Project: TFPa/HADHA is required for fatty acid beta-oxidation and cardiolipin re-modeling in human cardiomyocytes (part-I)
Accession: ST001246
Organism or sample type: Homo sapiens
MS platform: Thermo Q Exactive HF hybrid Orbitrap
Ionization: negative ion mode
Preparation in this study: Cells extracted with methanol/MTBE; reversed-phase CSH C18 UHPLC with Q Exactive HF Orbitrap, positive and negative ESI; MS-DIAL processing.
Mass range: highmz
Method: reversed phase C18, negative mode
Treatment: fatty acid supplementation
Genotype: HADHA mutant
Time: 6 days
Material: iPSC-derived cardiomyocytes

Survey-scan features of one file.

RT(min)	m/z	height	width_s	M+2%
4.77	1775.759	2.1e4	2	-
4.77	1576.067	1.9e4	2	-
4.78	1745.164	2.1e4	2	-
4.78	1777.371	3.0e4	2	-
4.78	1511.110	2.9e4	3	-
4.78	1769.094	2.6e4	3	-
4.78	1729.137	1.1e5	3	-
4.78	1654.126	7.4e4	8	-
4.78	1687.100	7.2e4	3	-
4.78	1824.134	4.8e4	2	-
4.78	1406.032	3.9e4	4	-
4.78	1875.105	2.8e4	2	30
4.78	1783.123	2.5e4	3	-
4.78	1673.051	2.2e4	2	-
4.79	1781.153	1.3e5	3	-
4.79	1678.107	4.3e4	2	-
4.79	1776.428	3.6e4	2	-
4.79	1601.062	3.1e4	2	-
4.79	1777.515	2.5e4	1	-
4.79	1776.364	2.9e4	1	-
4.79	1657.061	2.5e4	2	-
4.79	1560.043	2.1e4	1	-
4.79	1603.070	2.0e4	2	-
4.79	1651.083	1.4e5	3	-
4.79	1494.050	9.3e4	3	53
4.79	1591.105	5.9e4	1	-
4.79	1777.432	4.1e4	2	31
4.79	1826.140	2.7e4	2	-
4.79	1634.068	2.5e4	3	-
4.79	1577.066	2.3e4	2	-
4.79	1829.170	2.2e4	3	-
4.79	1992.347	2.1e4	3	-
4.79	1471.054	1.8e4	2	-
4.80	1635.082	1.2e5	2	65
4.80	1534.035	3.4e4	2	-
4.80	1874.103	2.5e4	3	-
4.80	1445.040	2.3e4	5	-
4.80	1631.046	9.1e4	2	58
4.80	1470.035	1.9e4	5	-
4.81	1546.077	5.4e4	1	-
